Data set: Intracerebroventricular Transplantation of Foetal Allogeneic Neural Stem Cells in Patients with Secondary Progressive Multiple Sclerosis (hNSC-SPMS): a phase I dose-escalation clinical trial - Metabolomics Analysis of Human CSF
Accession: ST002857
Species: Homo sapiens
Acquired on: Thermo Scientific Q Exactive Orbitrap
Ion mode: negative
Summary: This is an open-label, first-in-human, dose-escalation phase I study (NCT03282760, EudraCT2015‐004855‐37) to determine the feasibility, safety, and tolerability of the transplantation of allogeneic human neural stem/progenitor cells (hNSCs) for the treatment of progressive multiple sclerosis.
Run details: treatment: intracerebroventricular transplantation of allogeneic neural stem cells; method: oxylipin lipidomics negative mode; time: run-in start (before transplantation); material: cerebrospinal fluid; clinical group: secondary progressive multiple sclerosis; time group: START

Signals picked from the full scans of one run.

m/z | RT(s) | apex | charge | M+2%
625.1485 | 350 | 2.2e5 | 1 | 32
579.0697 | 350 | 2.1e5 | 1 | 35
797.1267 | 350 | 1.6e5 | 1 | 68
490.9967 | 350 | 1.5e5 | - | -
715.1258 | 350 | 1.4e5 | 1 | -
793.1690 | 350 | 1.4e5 | 1 | 87
761.1504 | 350 | 1.4e5 | 1 | 67
583.0471 | 350 | 1.3e5 | - | -
655.0666 | 350 | 1.1e5 | - | -
656.0674 | 350 | 8.6e4 | - | -
283.0857 | 350 | 7.7e4 | - | -
581.1046 | 350 | 6.8e4 | - | -
657.0657 | 350 | 6.3e4 | - | -
206.9963 | 350 | 6.2e4 | - | -
492.9951 | 350 | 4.2e4 | - | -
463.0588 | 350 | 4.1e4 | - | -
599.0599 | 350 | 3.5e4 | - | -
223.3753 | 350 | 9.8e4 | - | -
239.4448 | 350 | 8.6e4 | - | -
222.6792 | 350 | 8.1e4 | - | -
238.6725 | 350 | 6.6e4 | - | -
149.1979 | 350 | 3.6e4 | - | -
729.0857 | 350 | 2.9e4 | - | -
657.1583 | 351 | 1.9e5 | - | -
222.6844 | 351 | 3.7e4 | - | -
238.6781 | 351 | 2.9e4 | - | -
519.1032 | 351 | 3.0e5 | 1 | -
735.0630 | 351 | 4.9e4 | - | -
211.1446 | 351 | 2.2e4 | - | -
654.0868 | 352 | 1.5e5 | - | -
713.0544 | 352 | 3.5e4 | - | -
140.0817 | 352 | 2.9e4 | - | -
224.1400 | 352 | 2.6e4 | - | -
194.0815 | 352 | 2.5e4 | - | -
189.1025 | 352 | 2.3e4 | - | -
221.1039 | 353 | 2.5e4 | - | -
779.1160 | 353 | 1.5e5 | 1 | 99
658.1587 | 353 | 8.2e4 | 1 | -
656.0879 | 353 | 4.1e4 | - | -
261.1355 | 353 | 3.1e4 | - | -
171.0554 | 353 | 2.7e4 | - | -
275.1514 | 353 | 2.3e4 | - | -
417.0718 | 353 | 2.1e4 | - | -
283.2642 | 353 | 1.3e5 | - | -
144.0654 | 353 | 2.3e4 | - | -
753.1945 | 354 | 6.2e4 | 1 | -
773.2060 | 354 | 4.5e4 | 1 | -
719.1492 | 354 | 1.5e5 | 1 | 74
752.1942 | 354 | 6.3e4 | - | -
766.2084 | 354 | 4.5e4 | 1 | -
579.1616 | 354 | 2.9e4 | - | -
126.0184 | 354 | 2.8e4 | - | -
653.0865 | 354 | 2.6e5 | - | -
567.0883 | 354 | 2.6e5 | 1 | 27
655.0864 | 354 | 1.2e5 | - | -
563.1293 | 354 | 6.8e4 | 1 | -
129.0319 | 354 | 4.0e4 | - | -
594.6316 | 354 | 3.0e4 | - | -
205.0612 | 354 | 2.5e4 | - | -
769.1887 | 354 | 2.4e4 | - | -
667.1416 | 355 | 1.0e5 | 1 | -
713.1471 | 355 | 2.8e4 | - | -
175.0970 | 355 | 2.3e4 | - | -
727.1097 | 355 | 3.6e4 | - | -
115.0136 | 355 | 3.0e4 | - | -
227.1032 | 355 | 2.2e4 | - | -
156.0193 | 356 | 2.3e4 | - | -
449.3126 | 357 | 2.6e4 | - | -
158.0542 | 357 | 2.5e4 | - | -
141.0295 | 357 | 2.4e4 | - | -
220.0723 | 357 | 2.3e4 | - | -
134.0110 | 357 | 2.3e4 | - | -
116.9272 | 357 | 2.3e4 | - | -
297.1528 | 357 | 2.1e4 | - | -
226.0728 | 357 | 2.1e4 | - | -
160.0616 | 357 | 2.0e4 | - | -
491.3591 | 358 | 4.7e4 | - | -
767.5317 | 358 | 3.1e4 | - | -
165.2611 | 358 | 2.8e4 | - | -
223.3755 | 358 | 2.7e4 | - | -
208.0973 | 358 | 2.2e4 | - | -
563.4681 | 358 | 5.2e4 | - | -
219.0770 | 358 | 2.1e4 | - | -
213.1239 | 358 | 2.3e4 | - | -
120.0271 | 358 | 2.2e4 | - | -
108.0077 | 358 | 2.1e4 | - | -
229.0728 | 358 | 2.0e4 | - | -
781.5475 | 359 | 3.9e4 | - | -
189.0410 | 359 | 2.4e4 | - | -
193.0724 | 359 | 2.1e4 | - | -
795.5634 | 359 | 3.6e4 | - | -
473.3998 | 359 | 3.2e4 | - | -
769.5472 | 360 | 3.7e4 | - | -
228.0775 | 360 | 2.4e4 | - | -
196.0720 | 360 | 2.4e4 | - | -
200.0459 | 360 | 2.3e4 | - | -
185.0712 | 361 | 2.0e4 | - | -
497.0925 | 361 | 3.0e4 | - | -
156.0193 | 362 | 2.2e4 | - | -
112.0754 | 362 | 2.2e4 | - | -
